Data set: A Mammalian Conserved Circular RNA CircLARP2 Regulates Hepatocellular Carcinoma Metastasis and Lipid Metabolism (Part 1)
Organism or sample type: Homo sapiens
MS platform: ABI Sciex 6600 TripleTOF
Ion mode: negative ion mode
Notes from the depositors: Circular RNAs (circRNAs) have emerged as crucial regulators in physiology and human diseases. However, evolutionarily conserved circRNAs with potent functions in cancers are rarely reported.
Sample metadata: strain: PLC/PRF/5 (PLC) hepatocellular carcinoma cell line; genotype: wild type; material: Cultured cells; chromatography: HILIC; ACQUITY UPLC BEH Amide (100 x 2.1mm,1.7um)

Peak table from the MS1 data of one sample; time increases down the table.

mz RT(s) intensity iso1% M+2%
638.8361 176 2.0e5 - -
254.9268 176 1.9e5 - -
418.3005 176 1.9e5 - -
264.9353 176 1.9e5 - -
308.9080 176 1.8e5 - -
328.9049 176 1.5e5 - -
400.9106 176 1.5e5 - -
207.9314 176 1.4e5 - -
226.9184 176 1.3e5 - -
588.8998 176 1.3e5 - -
297.1539 176 1.3e5 - -
544.8491 176 1.3e5 - -
402.8861 176 1.2e5 - -
360.9149 176 1.2e5 - -
484.8845 176 1.2e5 - -
226.9279 176 1.1e5 - -
614.8415 176 1.1e5 - -
534.3217 176 1.0e5 - -
203.0603 177 7.5e5 12 -
226.9664 177 5.7e5 12 12
258.9169 177 4.1e5 - -
248.9101 177 2.5e5 - -
434.8733 177 2.5e5 - -
658.3923 177 1.9e5 - -
266.1521 177 1.6e5 - -
224.9388 177 1.4e5 - -
660.8275 177 1.4e5 - -
718.8584 177 1.4e5 - -
240.9114 177 1.3e5 - -
384.8860 177 1.3e5 - -
322.9151 177 1.3e5 - -
416.8966 177 1.3e5 - -
468.8987 177 1.3e5 - -
398.9132 177 1.2e5 - -
384.8752 177 1.2e5 - -
256.9963 177 1.1e5 - -
221.1551 177 1.1e5 - -
238.8923 177 1.1e5 - -
246.9370 177 1.0e5 - -
666.8451 177 9.7e4 - -
546.8550 177 9.7e4 - -
474.1939 179 5.6e5 32 -
255.2336 179 4.5e5 20 -
452.9244 179 4.4e5 - -
262.9380 179 2.1e5 - -
592.8389 179 1.8e5 - -
217.1125 179 1.8e5 - -
403.2656 179 1.6e5 - -
444.3167 179 1.6e5 - -
498.8507 179 1.2e5 - -
419.3033 179 1.1e5 - -
678.1570 179 1.0e5 - -
712.4607 179 1.0e5 - -
253.2180 180 8.6e5 19 -
667.5352 180 4.6e5 51 -
383.1765 180 4.4e5 19 -
321.2057 180 3.9e5 23 -
401.2921 180 3.0e5 22 -
445.2404 180 2.8e5 - -
456.8634 180 2.5e5 - -
550.8666 180 2.4e5 - -
419.2408 180 1.8e5 31 -
311.9354 180 1.7e5 - -
542.1811 180 1.7e5 - -
286.9707 180 1.4e5 - -
389.1935 180 1.3e5 - -
412.1934 180 1.3e5 - -
346.9034 180 1.3e5 - -
495.2228 180 1.2e5 - -
672.1398 180 1.1e5 - -
336.9430 180 1.1e5 - -
513.1346 180 9.6e4 - -
451.1647 181 1.9e5 - -
519.1516 181 1.8e5 - -
587.1389 181 1.8e5 - -
618.8538 181 1.6e5 - -
686.8414 181 1.3e5 - -
350.9248 181 1.3e5 - -
735.5231 181 1.2e5 - -
268.9550 181 1.2e5 - -
457.1814 181 1.0e5 - -
232.9449 181 9.5e4 - -
303.2340 182 3.9e5 19 -
435.2896 182 2.5e5 22 -
371.2216 182 2.0e5 - -
433.1922 182 1.8e5 - -
478.3920 182 1.2e5 - -
284.9328 182 1.2e5 - -
666.5381 182 1.2e5 - -
392.2669 183 1.3e5 - -
620.3568 183 1.1e5 38 -
552.3691 184 8.2e5 34 6
492.3478 184 2.8e5 31 -
294.8864 184 1.5e5 - -
352.9208 184 1.4e5 - -
399.2702 189 2.3e5 25 -
391.2639 190 1.2e5 - -
554.3852 194 1.4e5 34 -
532.3044 198 4.5e5 27 5
594.2753 198 1.3e5 21 -
